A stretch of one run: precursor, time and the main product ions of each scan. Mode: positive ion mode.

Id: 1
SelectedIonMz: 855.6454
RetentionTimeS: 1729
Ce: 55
peakList:
  102.1090: 941
  296.0783: 864
  321.8252: 763
  387.9440: 836
  417.8969: 1000
  506.1510: 795
  534.4178: 812
  548.9897: 792

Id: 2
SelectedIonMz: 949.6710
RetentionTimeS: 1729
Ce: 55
peakList:
  101.2231: 546
  141.6931: 646
  415.1176: 636
  728.0944: 1000
  729.9485: 670

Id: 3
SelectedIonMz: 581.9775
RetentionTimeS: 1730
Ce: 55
peakList:
  52.9943: 720
  138.1137: 807
  513.9066: 894
  533.4525: 1000

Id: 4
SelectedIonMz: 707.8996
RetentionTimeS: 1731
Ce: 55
peakList:
  55.2178: 737
  58.4840: 954
  61.9806: 739
  63.8384: 721
  71.7628: 842
  202.2063: 836
  238.3815: 793
  268.4042: 864
  287.5684: 904
  395.5646: 889
  520.4454: 1000

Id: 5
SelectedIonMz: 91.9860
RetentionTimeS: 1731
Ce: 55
peakList:
  68.1038: 907
  68.6324: 1000
  73.3370: 924

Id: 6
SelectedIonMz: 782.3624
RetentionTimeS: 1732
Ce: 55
peakList:
  61.9267: 1000
  63.9490: 830
  136.9097: 884
  366.9434: 988

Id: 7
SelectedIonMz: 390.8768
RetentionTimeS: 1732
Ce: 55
peakList:
  50.4138: 612
  68.6232: 709
  88.8812: 874
  95.8913: 822
  96.6208: 867
  107.9924: 879
  156.7039: 1000

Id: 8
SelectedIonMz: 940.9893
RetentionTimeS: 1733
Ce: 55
peakList:
  69.0729: 735
  138.0625: 817
  167.2074: 783
  195.9192: 905
  388.2550: 1000
  437.6857: 992
  503.8683: 818
  595.4597: 895
  735.6334: 873

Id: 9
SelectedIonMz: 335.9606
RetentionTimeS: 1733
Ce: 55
peakList:
  107.0269: 836
  161.8223: 864
  177.2100: 849
  280.7371: 1000

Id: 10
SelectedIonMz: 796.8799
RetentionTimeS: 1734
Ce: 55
peakList:
  124.8687: 834
  270.2167: 1000
  349.0487: 951
  406.9293: 860

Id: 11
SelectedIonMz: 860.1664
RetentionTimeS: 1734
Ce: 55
peakList:
  59.9921: 851
  115.1531: 778
  256.8471: 981
  299.8629: 1000
  299.9365: 876

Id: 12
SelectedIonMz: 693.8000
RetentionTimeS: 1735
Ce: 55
peakList:
  57.0512: 731
  68.8829: 725
  70.9844: 819
  72.0607: 807
  79.1050: 850
  84.0363: 753
  175.0853: 969
  229.7979: 1000
  396.1964: 889
  417.3860: 958

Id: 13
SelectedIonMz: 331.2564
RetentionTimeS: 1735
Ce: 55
peakList:
  62.9434: 915
  65.5564: 797
  84.9717: 1000
  116.0706: 802
  184.3628: 911

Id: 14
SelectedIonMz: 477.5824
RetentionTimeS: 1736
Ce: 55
peakList:
  51.0655: 666
  51.8531: 858
  52.4807: 863
  57.2330: 780
  77.4493: 772
  148.8043: 963
  261.2282: 1000

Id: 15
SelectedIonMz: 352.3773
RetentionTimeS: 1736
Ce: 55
peakList:
  84.8721: 846
  130.9407: 732
  164.9547: 991
  256.3182: 1000
  270.9741: 786
  334.2728: 877

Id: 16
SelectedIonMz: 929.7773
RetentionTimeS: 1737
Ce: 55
peakList:
  149.8110: 725
  172.0687: 765
  204.1067: 875
  238.7579: 897
  422.2838: 875
  456.9873: 846
  565.5355: 821
  585.3693: 1000
  809.1523: 907

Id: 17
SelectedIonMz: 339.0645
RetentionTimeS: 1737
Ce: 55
peakList:
  68.9823: 849
  103.0916: 776
  139.9150: 993
  174.0792: 968
  184.9868: 856
  263.0767: 1000

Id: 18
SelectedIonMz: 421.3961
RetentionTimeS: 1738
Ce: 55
peakList:
  52.5918: 827
  56.5907: 749
  62.4040: 722
  68.6103: 901
  68.6876: 762
  90.6676: 778
  105.8633: 929
  178.1617: 978
  355.4291: 1000

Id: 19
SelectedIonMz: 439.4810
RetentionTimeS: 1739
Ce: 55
peakList:
  50.2740: 624
  57.5283: 743
  57.9665: 709
  64.2809: 774
  66.2798: 702
  92.6713: 833
  125.7703: 1000
  129.7310: 850
  144.5894: 945
  166.0645: 865
  186.0314: 873

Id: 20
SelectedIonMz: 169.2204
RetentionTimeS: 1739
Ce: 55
peakList:
  60.7312: 908
  61.6458: 824
  65.1429: 783
  83.2385: 859
  94.2840: 1000
  106.5467: 913

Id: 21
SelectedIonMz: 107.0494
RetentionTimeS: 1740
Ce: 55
peakList:
  53.6028: 867
  77.2626: 958
  96.9527: 1000

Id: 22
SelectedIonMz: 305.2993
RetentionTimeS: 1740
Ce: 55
peakList:
  67.3873: 746
  78.2373: 809
  98.4941: 1000
  167.3266: 809
  237.6019: 845
  266.8652: 762
  277.1275: 761

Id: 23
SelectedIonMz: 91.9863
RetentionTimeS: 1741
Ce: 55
peakList:
  53.3197: 805
  56.3599: 804
  57.3327: 847
  61.3804: 805
  67.0337: 1000

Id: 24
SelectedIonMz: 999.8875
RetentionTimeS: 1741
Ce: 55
peakList:
  75.6880: 815
  85.8243: 809
  128.1860: 736
  166.9471: 827
  194.6543: 752
  214.8735: 791
  335.0829: 1000

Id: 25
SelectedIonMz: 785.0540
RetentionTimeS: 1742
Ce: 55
peakList:
  392.8288: 894
  581.1582: 1000
  648.4058: 827
  708.2235: 853

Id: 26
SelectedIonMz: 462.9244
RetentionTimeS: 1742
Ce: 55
peakList:
  106.0179: 832
  177.1988: 849
  227.7927: 908
  305.9968: 1000

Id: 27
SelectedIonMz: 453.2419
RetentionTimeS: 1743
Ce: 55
peakList:
  50.0196: 617
  72.1920: 729
  83.4358: 805
  87.5867: 844
  120.6166: 833
  237.2744: 922
  281.1221: 1000
  337.5997: 860

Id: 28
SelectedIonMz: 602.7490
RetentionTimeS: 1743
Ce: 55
peakList:
  92.0216: 911
  116.9808: 784
  164.2021: 1000
  189.1287: 799
  422.3103: 877
  431.4946: 908

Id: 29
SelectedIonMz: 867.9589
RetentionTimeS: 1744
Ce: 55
peakList:
  65.6929: 947
  69.5567: 775
  156.2186: 924
  162.1448: 990
  199.6814: 1000
  236.6730: 897

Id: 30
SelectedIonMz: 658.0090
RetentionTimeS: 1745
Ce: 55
peakList:
  222.2078: 709
  224.9403: 871
  302.0721: 837
  387.8499: 816
  505.0551: 942
  530.2811: 885
  627.1433: 1000

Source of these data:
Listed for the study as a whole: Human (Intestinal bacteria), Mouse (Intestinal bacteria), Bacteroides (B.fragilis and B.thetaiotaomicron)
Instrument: Thermo Q-Exactive HF
Preparation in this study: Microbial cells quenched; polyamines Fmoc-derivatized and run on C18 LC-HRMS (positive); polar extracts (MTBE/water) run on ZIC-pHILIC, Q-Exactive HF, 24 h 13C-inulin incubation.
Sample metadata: treatment: 13C-labelled inulin tracer; time: 24 h; method: Fmoc-derivatization-LC-HRMS; material: culture medium supernatant
Project: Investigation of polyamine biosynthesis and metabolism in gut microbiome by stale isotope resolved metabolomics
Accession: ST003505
